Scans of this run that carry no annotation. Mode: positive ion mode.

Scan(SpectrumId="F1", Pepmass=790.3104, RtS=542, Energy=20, mass=[184.0722, 787.6058, 788.6126, 790.3135, 292.1042, 454.1603], RelativeIntensity=[100, 89, 85, 41, 37, 29])

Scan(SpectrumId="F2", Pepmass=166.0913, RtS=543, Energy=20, mass=[120.0804, 103.0546, 121.0837, 93.0702], RelativeIntensity=[100, 25, 8, 4])

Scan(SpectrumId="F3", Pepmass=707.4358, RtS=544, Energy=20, mass=[184.0720, 496.3401, 704.5798, 707.4286, 705.5847, 497.3433, 185.0764], RelativeIntensity=[100, 57, 41, 38, 36, 19, 16])

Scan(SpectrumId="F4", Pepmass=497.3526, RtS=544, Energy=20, mass=[184.0718, 104.1074, 478.3315, 185.0755, 86.0969, 105.1111], RelativeIntensity=[100, 84, 8, 7, 7, 5])

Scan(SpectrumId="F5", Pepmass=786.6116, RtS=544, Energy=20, mass=[184.0715, 786.5999, 784.5875, 783.5718, 185.0761, 327.1597], RelativeIntensity=[100, 88, 62, 9, 8, 8])

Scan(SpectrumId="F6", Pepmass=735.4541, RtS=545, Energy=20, mass=[524.3724, 212.0940, 184.0730, 116.0710], RelativeIntensity=[100, 57, 50, 35])

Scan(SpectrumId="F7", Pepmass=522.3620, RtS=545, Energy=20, mass=[184.0718, 104.1075, 116.0705, 522.3542, 506.3622, 520.3403, 86.0963, 185.0751, 105.1108], RelativeIntensity=[100, 90, 49, 37, 9, 8, 5, 5, 4])

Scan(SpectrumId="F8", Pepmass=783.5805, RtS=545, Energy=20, mass=[184.0718, 783.5755, 116.0712], RelativeIntensity=[100, 27, 9])

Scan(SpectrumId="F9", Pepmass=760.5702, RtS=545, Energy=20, mass=[184.0720, 758.5714, 212.0947, 185.0773, 327.1576], RelativeIntensity=[100, 82, 6, 4, 4])

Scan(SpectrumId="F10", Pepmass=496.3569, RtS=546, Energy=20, mass=[184.0720, 104.1075, 478.3302, 86.0964, 185.0758, 105.1112], RelativeIntensity=[100, 84, 8, 6, 6, 4])

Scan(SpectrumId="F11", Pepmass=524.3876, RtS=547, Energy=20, mass=[184.0720, 104.1076, 116.0705, 522.3566, 506.3609, 185.0755, 86.0964, 105.1106, 117.0737], RelativeIntensity=[100, 97, 86, 32, 9, 6, 6, 5, 5])

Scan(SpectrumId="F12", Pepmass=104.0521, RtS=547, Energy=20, mass=[103.0548], RelativeIntensity=[100])

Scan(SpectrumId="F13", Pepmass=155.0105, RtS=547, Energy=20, mass=[70.0658, 116.0704, 98.9846], RelativeIntensity=[100, 90, 60])

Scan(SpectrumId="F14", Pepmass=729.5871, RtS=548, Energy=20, mass=[184.0718, 729.5920], RelativeIntensity=[100, 48])

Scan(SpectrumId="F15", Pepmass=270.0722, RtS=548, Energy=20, mass=[116.0706, 70.0654, 117.0732, 212.0949], RelativeIntensity=[100, 19, 8, 7])

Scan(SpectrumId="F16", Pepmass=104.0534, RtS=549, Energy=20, mass=[103.0553], RelativeIntensity=[100])

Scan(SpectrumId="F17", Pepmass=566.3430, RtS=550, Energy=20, mass=[132.1012, 86.0965, 566.3433, 116.0702, 133.1049], RelativeIntensity=[100, 17, 8, 7, 7])

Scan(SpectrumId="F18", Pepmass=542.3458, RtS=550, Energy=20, mass=[132.1012, 86.0965, 542.3427, 133.1038, 116.0695, 393.2406], RelativeIntensity=[100, 19, 8, 7, 5, 5])

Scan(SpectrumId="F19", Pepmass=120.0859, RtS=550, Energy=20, mass=[103.0544, 105.0454, 91.0543, 77.0384, 95.0491, 118.0859, 93.0701, 104.0583, 70.0651], RelativeIntensity=[100, 34, 31, 20, 20, 15, 11, 8, 8])

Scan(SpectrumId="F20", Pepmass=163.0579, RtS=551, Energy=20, mass=[120.0804, 103.0546, 93.0704], RelativeIntensity=[100, 31, 5])

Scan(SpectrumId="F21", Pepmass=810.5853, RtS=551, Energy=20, mass=[184.0715, 808.5859], RelativeIntensity=[100, 26])

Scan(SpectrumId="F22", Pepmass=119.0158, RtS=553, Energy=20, mass=[71.0689, 103.0544, 70.0656, 91.0536, 105.0456, 77.0388, 95.0490, 93.0703, 117.0741, 77.0055, 104.0575, 74.9898], RelativeIntensity=[100, 82, 40, 26, 23, 21, 14, 12, 11, 11, 11, 8])

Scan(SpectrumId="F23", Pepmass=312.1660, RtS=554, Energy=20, mass=[132.1012, 86.0967, 130.0857, 133.1046], RelativeIntensity=[100, 57, 10, 6])

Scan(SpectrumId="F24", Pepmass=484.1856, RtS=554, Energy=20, mass=[116.0705, 482.3598, 104.1076, 117.0747, 86.0969, 130.0864, 184.0724, 484.1830], RelativeIntensity=[100, 34, 30, 5, 5, 4, 4, 4])

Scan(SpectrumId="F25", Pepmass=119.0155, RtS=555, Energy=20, mass=[103.0545, 71.0690, 77.0054, 70.0654, 105.0452, 91.0546, 73.0284, 93.0695, 74.9892, 77.0378, 95.0492], RelativeIntensity=[100, 94, 60, 36, 34, 32, 29, 26, 22, 21, 20])

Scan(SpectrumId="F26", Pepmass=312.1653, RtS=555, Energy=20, mass=[132.1012, 86.0966, 130.0856, 133.1048], RelativeIntensity=[100, 52, 13, 7])

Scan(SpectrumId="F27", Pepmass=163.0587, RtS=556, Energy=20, mass=[120.0804, 103.0545, 91.0550], RelativeIntensity=[100, 27, 4])

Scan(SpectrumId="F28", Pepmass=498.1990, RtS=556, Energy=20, mass=[496.3407, 184.0723, 104.1075, 130.0857, 132.1014, 86.0966, 478.3307, 185.0752], RelativeIntensity=[100, 63, 55, 29, 24, 9, 5, 4])

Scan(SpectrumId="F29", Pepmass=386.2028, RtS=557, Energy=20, mass=[132.1014, 86.0972, 130.0859], RelativeIntensity=[100, 31, 29])

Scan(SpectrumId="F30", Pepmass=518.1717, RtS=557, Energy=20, mass=[150.0570, 184.0712, 104.1072, 518.1694, 104.0532, 133.0315, 148.0950, 151.0592], RelativeIntensity=[100, 18, 18, 8, 7, 6, 5, 4])

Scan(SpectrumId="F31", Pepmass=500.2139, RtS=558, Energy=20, mass=[132.1011, 130.0858, 497.3448, 498.3473, 86.0961, 184.0724, 104.1076, 500.2174, 185.0753, 133.1057, 131.0890], RelativeIntensity=[100, 71, 24, 21, 19, 17, 15, 10, 8, 8, 7])

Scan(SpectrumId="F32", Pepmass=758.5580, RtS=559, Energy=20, mass=[184.0722, 185.0766], RelativeIntensity=[100, 5])

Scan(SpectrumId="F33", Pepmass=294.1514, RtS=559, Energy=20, mass=[116.0707, 276.1442, 86.0968, 132.1012, 120.0805, 166.0854, 230.1381, 130.0859, 258.1325], RelativeIntensity=[100, 75, 65, 60, 46, 33, 23, 21, 19])

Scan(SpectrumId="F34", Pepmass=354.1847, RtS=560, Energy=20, mass=[130.0857, 223.0919, 132.1012, 144.0645, 86.0966, 85.0285, 103.0505, 225.0899, 131.0895, 224.0953, 162.0744, 97.0283, 84.0805], RelativeIntensity=[100, 78, 34, 26, 21, 17, 17, 13, 12, 10, 10, 8, 8])

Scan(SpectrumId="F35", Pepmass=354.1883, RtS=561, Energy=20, mass=[223.0918, 130.0856, 132.1017, 144.0646, 103.0507, 86.0964, 85.0292, 162.0744, 224.0945, 225.0910, 84.0806, 97.0287, 131.0894, 157.0598], RelativeIntensity=[100, 79, 43, 26, 23, 18, 13, 10, 8, 8, 8, 7, 6, 6])

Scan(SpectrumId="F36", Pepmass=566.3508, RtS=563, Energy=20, mass=[132.1012, 86.0968, 566.3459, 133.1042, 130.0850], RelativeIntensity=[100, 15, 9, 8, 6])

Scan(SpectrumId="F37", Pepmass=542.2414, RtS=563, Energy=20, mass=[132.1013, 86.0967, 130.0862, 393.1324, 411.1423, 133.1058, 249.0896], RelativeIntensity=[100, 12, 10, 9, 8, 6, 6])

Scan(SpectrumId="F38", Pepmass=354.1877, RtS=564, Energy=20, mass=[223.0917, 132.1009, 86.0968, 144.0643, 130.0851, 103.0504, 85.0284, 162.0743, 224.0945, 180.0848, 97.0282, 225.0902, 205.0810, 126.0547], RelativeIntensity=[100, 54, 30, 29, 29, 18, 13, 10, 9, 8, 8, 7, 5, 4])

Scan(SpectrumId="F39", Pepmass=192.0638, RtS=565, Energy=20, mass=[86.0967, 132.1015, 69.0698, 87.1000, 146.0602], RelativeIntensity=[100, 43, 9, 9, 6])

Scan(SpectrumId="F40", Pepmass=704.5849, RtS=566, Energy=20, mass=[184.0719, 704.5787, 185.0753, 702.5628], RelativeIntensity=[100, 22, 7, 5])

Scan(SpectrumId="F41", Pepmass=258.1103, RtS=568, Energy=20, mass=[104.1076, 124.9994, 258.1100, 86.0967, 184.0726, 105.1108], RelativeIntensity=[100, 30, 25, 20, 14, 6])

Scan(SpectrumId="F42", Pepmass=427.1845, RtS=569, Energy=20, mass=[205.0961, 188.0698, 85.0288, 223.0930, 206.0998, 313.2734, 118.0870, 393.2404, 189.0728, 225.0874, 425.3483, 424.3436], RelativeIntensity=[100, 86, 35, 11, 11, 11, 10, 9, 8, 8, 7, 6])

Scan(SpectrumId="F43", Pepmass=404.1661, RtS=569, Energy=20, mass=[223.0915, 182.0804, 165.0533, 144.0644, 136.0742, 85.0281, 103.0501, 402.2883, 180.0850, 183.0865], RelativeIntensity=[100, 96, 38, 25, 24, 16, 15, 14, 11, 11])

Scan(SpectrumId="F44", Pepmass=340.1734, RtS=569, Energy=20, mass=[85.0286, 223.0914, 212.0949, 118.0862, 144.0651, 103.0504, 72.0811], RelativeIntensity=[100, 70, 62, 42, 29, 25, 20])

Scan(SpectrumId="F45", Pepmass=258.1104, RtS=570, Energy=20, mass=[104.1075, 124.9995, 258.1100, 86.0968, 184.0724, 105.1108], RelativeIntensity=[100, 30, 27, 20, 13, 5])

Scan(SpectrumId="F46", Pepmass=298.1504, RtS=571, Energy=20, mass=[118.0860, 72.0809, 182.0800, 136.0748, 165.0536, 119.0893], RelativeIntensity=[100, 52, 11, 8, 6, 6])

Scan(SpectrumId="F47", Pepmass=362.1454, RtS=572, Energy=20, mass=[182.0801, 165.0533, 136.0747, 183.0834, 123.0436], RelativeIntensity=[100, 41, 41, 9, 6])

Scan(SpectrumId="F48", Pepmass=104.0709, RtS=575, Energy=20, mass=[102.1284], RelativeIntensity=[100])

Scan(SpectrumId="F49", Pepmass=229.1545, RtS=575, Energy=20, mass=[114.0663, 229.1539, 115.0691, 70.0654], RelativeIntensity=[100, 8, 6, 5])

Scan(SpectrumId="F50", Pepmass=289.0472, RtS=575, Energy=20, mass=[193.9974, 289.0467, 88.0757, 274.2372, 85.0290, 203.9931, 195.9960, 87.0443, 106.0871, 270.2418, 228.1951, 70.0658, 76.0761, 81.0706], RelativeIntensity=[100, 78, 74, 62, 46, 45, 44, 44, 39, 34, 32, 31, 23, 20])

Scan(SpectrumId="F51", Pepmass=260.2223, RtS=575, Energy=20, mass=[104.1076, 260.2219, 124.9994, 86.0968, 258.1096, 88.0762, 184.0722, 242.2096, 105.1106, 106.0865], RelativeIntensity=[100, 42, 36, 25, 24, 15, 14, 8, 8, 6])

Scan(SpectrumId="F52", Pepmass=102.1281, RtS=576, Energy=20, mass=[102.1282, 74.0963], RelativeIntensity=[100, 6])

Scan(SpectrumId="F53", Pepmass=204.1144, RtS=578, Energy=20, mass=[85.0290, 188.0702, 146.0590, 118.0650, 144.0800, 123.0802, 104.1077, 95.0862, 132.0793, 143.0723, 159.0910, 189.0728, 151.0729, 145.0489], RelativeIntensity=[100, 42, 41, 36, 15, 11, 11, 10, 9, 9, 9, 7, 6, 6])

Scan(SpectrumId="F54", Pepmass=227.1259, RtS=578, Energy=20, mass=[114.0662], RelativeIntensity=[100])

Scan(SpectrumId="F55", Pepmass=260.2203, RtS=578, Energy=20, mass=[132.0761, 104.1075, 124.9996, 258.1090, 90.0551, 86.0969, 184.0720, 105.1116, 260.2230], RelativeIntensity=[100, 84, 28, 17, 16, 15, 10, 7, 5])

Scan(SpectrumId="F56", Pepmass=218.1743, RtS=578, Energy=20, mass=[104.1072, 85.0291], RelativeIntensity=[100, 18])

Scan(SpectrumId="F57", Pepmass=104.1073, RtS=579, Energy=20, mass=[104.1076], RelativeIntensity=[100])

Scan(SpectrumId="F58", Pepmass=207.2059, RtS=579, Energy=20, mass=[104.1075, 105.1112], RelativeIntensity=[100, 6])

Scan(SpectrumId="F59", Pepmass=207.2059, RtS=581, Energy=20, mass=[104.1075, 105.1106], RelativeIntensity=[100, 5])

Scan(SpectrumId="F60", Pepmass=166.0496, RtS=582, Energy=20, mass=[74.0239, 120.0808, 102.0552], RelativeIntensity=[100, 34, 26])

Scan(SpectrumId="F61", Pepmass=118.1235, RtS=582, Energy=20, mass=[72.0812], RelativeIntensity=[100])

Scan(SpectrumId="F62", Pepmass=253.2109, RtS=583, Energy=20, mass=[104.1075, 105.1107], RelativeIntensity=[100, 7])

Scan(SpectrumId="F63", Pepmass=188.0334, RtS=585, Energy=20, mass=[132.0771], RelativeIntensity=[100])

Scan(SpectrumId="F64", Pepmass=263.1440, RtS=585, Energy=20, mass=[132.0755], RelativeIntensity=[100])

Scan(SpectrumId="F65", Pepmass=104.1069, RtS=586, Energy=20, mass=[104.1074], RelativeIntensity=[100])

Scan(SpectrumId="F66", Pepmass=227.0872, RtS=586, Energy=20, mass=[127.0324, 227.0887], RelativeIntensity=[100, 99])

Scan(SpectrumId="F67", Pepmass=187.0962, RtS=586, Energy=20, mass=[123.0793], RelativeIntensity=[100])

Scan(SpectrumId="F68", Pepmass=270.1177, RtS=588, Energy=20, mass=[90.0553], RelativeIntensity=[100])

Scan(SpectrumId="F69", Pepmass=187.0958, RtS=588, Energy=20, mass=[123.0801, 95.0859, 81.0705, 84.0805], RelativeIntensity=[100, 66, 49, 46])

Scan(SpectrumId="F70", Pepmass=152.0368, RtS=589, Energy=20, mass=[88.0388, 123.0800], RelativeIntensity=[100, 84])

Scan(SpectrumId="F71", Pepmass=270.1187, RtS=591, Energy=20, mass=[90.0551], RelativeIntensity=[100])

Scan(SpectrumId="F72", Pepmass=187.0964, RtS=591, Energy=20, mass=[123.0804, 95.0864, 84.0814], RelativeIntensity=[100, 83, 49])

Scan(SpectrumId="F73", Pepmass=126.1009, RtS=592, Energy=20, mass=[83.0608, 126.1022, 97.0755], RelativeIntensity=[100, 57, 15])

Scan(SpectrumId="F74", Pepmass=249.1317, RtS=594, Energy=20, mass=[177.0898, 131.0856, 195.0997, 149.0957, 213.1127, 159.0803, 107.0850, 117.0708, 93.0704], RelativeIntensity=[100, 38, 37, 36, 28, 28, 27, 26, 26])

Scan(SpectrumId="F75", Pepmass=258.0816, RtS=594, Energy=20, mass=[90.0556, 127.0494, 104.1071], RelativeIntensity=[100, 59, 58])

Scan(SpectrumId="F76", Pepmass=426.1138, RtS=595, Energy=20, mass=[90.0554, 393.2414, 313.2740, 91.0589], RelativeIntensity=[100, 11, 10, 4])

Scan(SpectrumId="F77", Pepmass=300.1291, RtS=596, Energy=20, mass=[120.0653, 74.0602, 102.0553], RelativeIntensity=[100, 30, 17])

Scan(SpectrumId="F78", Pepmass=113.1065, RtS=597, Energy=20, mass=[113.1072, 70.0653], RelativeIntensity=[100, 85])

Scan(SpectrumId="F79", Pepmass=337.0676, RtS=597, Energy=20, mass=[169.0343, 170.0377], RelativeIntensity=[100, 6])

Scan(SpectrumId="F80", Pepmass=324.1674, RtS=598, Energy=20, mass=[120.0655, 74.0603, 142.0464, 102.0550, 121.0690], RelativeIntensity=[100, 18, 15, 10, 6])

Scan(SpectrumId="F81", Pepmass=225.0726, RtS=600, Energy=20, mass=[169.0344], RelativeIntensity=[100])

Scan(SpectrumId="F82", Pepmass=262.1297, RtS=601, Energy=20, mass=[142.0464, 101.0095], RelativeIntensity=[100, 84])

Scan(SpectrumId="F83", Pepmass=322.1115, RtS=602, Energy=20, mass=[142.0469, 203.0517, 120.0653], RelativeIntensity=[100, 72, 39])

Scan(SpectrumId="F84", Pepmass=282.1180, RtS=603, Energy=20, mass=[262.1282, 216.1219, 120.0645, 90.0557, 118.0858], RelativeIntensity=[100, 52, 34, 30, 28])

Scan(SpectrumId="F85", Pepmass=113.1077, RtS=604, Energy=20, mass=[113.1072, 70.0659], RelativeIntensity=[100, 38])

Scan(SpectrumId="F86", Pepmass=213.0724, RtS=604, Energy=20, mass=[197.0937, 123.0095], RelativeIntensity=[100, 76])

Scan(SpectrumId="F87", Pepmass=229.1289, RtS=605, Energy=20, mass=[70.0656], RelativeIntensity=[100])

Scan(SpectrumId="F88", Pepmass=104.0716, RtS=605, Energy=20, mass=[104.1078], RelativeIntensity=[100])

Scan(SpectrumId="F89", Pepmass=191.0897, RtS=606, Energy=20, mass=[137.0588, 81.0701, 109.0644, 127.0862], RelativeIntensity=[100, 98, 81, 65])

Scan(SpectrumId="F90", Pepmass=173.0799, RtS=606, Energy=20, mass=[118.0863], RelativeIntensity=[100])

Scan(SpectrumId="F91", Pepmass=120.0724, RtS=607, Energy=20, mass=[74.0602, 102.0554, 118.0859, 84.0448], RelativeIntensity=[100, 14, 6, 6])

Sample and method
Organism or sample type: Homo sapiens
Instrument: Bruker Impact II QqTOF
Preparation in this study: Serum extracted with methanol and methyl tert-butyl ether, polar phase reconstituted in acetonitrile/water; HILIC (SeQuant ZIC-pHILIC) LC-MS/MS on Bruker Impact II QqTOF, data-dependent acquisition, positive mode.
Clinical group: compensated NAFLD-related cirrhosis
Method: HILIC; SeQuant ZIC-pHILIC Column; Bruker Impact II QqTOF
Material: serum
This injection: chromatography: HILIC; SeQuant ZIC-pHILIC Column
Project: Cirrhosis-related metabolomics study
Accession: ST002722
